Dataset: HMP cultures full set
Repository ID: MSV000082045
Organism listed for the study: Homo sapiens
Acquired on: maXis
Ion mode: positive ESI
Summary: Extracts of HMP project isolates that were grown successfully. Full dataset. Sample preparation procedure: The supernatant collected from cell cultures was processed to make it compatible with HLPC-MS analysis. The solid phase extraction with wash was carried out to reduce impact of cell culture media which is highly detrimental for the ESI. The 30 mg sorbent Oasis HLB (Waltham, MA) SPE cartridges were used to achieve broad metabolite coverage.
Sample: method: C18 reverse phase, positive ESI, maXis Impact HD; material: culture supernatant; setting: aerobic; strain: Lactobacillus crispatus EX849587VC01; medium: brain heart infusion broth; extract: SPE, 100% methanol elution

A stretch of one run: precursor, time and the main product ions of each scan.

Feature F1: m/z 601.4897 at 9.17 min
88.9752 42
120.9954 37
151.0268 90
164.9856 366
166.9893 82
169.0392 59
176.9911 55
177.9895 42
179.0021 563
179.9991 44
180.9787 309
181.9816 70
182.9963 108
194.9935 448
195.9923 108
197.0145 172
197.9783 124
198.9769 38
205.0148 55
210.9902 168
213.0084 210
214.0116 106
214.9859 37
215.0053 73
229.0056 113
294.9622 51
323.3438 37
349.2007 73
375.1295 42
411.2312 44
415.2329 38
487.2686 40
557.4029 48
598.1993 37
599.5144 37
601.4838 999

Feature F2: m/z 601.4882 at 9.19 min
90.9719 46
133.0141 47
151.0233 91
162.9698 52
164.9825 269
176.9847 54
179.0009 437
180.0017 93
180.9824 196
181.9795 90
182.9945 78
190.9044 42
194.9942 377
196.9805 96
197.0115 227
197.9827 54
198.0277 51
198.9921 150
201.1236 49
210.9906 54
213.0011 72
213.9978 44
214.9833 132
229.0016 57
263.0968 60
281.1185 83
282.0733 54
300.1758 42
301.0661 49
304.2582 42
391.2290 52
567.4874 62
587.5641 51
599.4689 42
599.5107 55
601.4885 999

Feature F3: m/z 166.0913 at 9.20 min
83.0518 180
95.0661 82
103.0572 68
107.0517 51
107.0585 82
108.0715 75
115.9626 95
120.0792 999
121.0615 65
122.0844 61
124.0847 486
125.0788 65
137.0908 68
139.0880 85
147.0941 78
148.0918 78

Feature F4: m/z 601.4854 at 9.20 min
123.0333 38
124.0901 52
133.0141 57
139.0963 45
143.0115 37
143.0834 43
164.9837 360
166.9836 86
176.9891 38
179.0005 463
180.0009 51
180.9812 218
190.9044 78
194.9962 355
196.0016 63
196.9756 195
197.0123 309
199.0052 91
210.9900 209
213.0077 118
214.9865 83
216.9813 51
223.0585 38
229.0055 180
230.0094 78
263.1646 46
268.1063 54
269.9631 40
281.1015 60
283.1001 51
284.8130 40
333.1788 38
599.2327 40
599.3166 46
599.4417 43
601.4855 999

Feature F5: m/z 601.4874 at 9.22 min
87.0486 30
94.0617 32
121.0161 33
125.1364 30
133.0106 36
164.9849 294
165.9830 66
166.9825 69
176.0824 28
179.0003 402
179.9676 30
179.9947 58
180.9826 189
181.9818 59
182.9764 29
194.9973 305
196.9821 131
197.0135 231
198.9908 131
210.9961 59
212.9999 115
214.9947 55
223.0266 37
228.9938 59
229.0159 39
230.0015 32
267.1022 87
308.9154 29
358.9102 35
366.1414 44
433.3277 44
519.3804 62
545.4355 30
598.5128 30
599.2878 33
601.4908 999

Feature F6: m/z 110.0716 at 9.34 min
82.0683 224
88.0030 385
89.0019 166
92.0488 192
97.0091 417
100.0157 150
106.0164 107
110.0747 999

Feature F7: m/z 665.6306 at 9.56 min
98.0726 24
101.0711 999
102.0768 43
103.0777 23
136.9975 22
158.9829 24
198.0342 23
226.0424 34
233.0338 22
251.0419 45
282.2774 42
309.3253 31
310.3169 102
327.0818 69
379.3100 25
383.1393 169
384.1485 44
439.2072 144
440.2114 39
495.2703 165
496.2703 39
551.3292 101
552.3502 55
553.3432 26
565.5682 112
566.5762 101
597.4393 30
604.5490 30
607.3926 283
608.3962 96
608.4061 91
609.3952 40
641.4881 35
642.5104 42
663.3661 31
663.4578 220

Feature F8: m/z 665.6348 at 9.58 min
97.0780 21
101.0710 999
102.0737 52
109.0639 22
125.9845 20
173.9994 24
251.0480 44
251.1646 22
281.3029 27
282.2784 57
283.2884 23
310.3109 83
311.3159 32
327.0767 42
333.2797 28
367.1716 25
383.1437 35
439.1998 65
440.2117 51
495.2685 87
496.2586 40
496.2771 42
551.3325 55
551.4055 22
552.2855 21
565.5657 112
566.5748 74
607.3954 99
608.3482 21
608.3995 82
609.4033 43
627.5738 20
639.4910 32
641.5212 22
663.4524 109

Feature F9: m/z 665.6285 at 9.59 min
98.0790 29
99.0940 29
101.0705 999
102.0718 38
102.0918 25
121.0125 24
189.0180 24
189.1372 26
213.0267 24
215.0910 32
267.1278 51
281.2959 30
282.2825 118
283.2883 54
299.3061 42
309.3278 40
310.1241 25
310.2063 36
310.3131 116
310.3501 35
311.1393 29
311.1808 31
311.3176 38
327.0754 39
384.1462 25
401.2782 27
439.2031 64
495.2779 31
496.2675 35
565.5716 101
607.3974 69
608.3958 52
621.4710 52
640.5050 53
663.3883 28
663.4619 50

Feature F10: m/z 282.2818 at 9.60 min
97.0746 116
113.0977 85
115.9595 66
125.0928 50
212.0909 96
215.8944 127
230.8945 81
233.8994 154
240.1137 116
240.2892 93
249.0889 93
261.8887 85
266.2889 81
282.2834 999

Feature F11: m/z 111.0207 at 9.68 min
78.9981 651
84.0000 215
88.0054 999
89.0050 200
97.0105 710
100.0195 244
107.0138 252

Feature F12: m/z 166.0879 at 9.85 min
103.0561 27
120.0813 999
121.0815 74
124.0890 61
148.0887 47
149.0594 30

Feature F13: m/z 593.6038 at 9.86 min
78.9544 39
101.0694 55
125.0227 28
139.0377 39
174.0209 37
193.1218 32
223.0994 50
236.0997 57
253.1434 30
256.9672 40
282.2784 64
299.3086 45
306.2845 39
307.3077 37
308.2982 55
309.3286 461
310.3115 999
310.3559 45
311.3132 380
312.3221 32
313.1748 57
327.3352 273
328.3401 126
330.3417 44
333.1922 42
375.1943 34
423.2735 50
441.3176 40
462.3273 42
462.4140 34
535.3587 44
589.5477 28
590.5684 121
591.4460 40
591.6493 30
593.5966 484

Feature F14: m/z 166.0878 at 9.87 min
83.0611 29
103.0526 69
107.0478 74
120.0806 999
121.0865 36
122.0854 24
124.0873 187
125.0854 31
148.0896 39
149.0626 36

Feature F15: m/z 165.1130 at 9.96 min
83.0589 248
107.9693 65
108.0834 84
120.0843 256
121.0895 68
122.0343 42
122.0941 82
124.0873 408
125.0833 298
125.1182 87
137.0844 62
137.1060 132
147.0929 42
148.0899 155
148.1107 45
149.0617 59
150.9525 42
165.1118 999
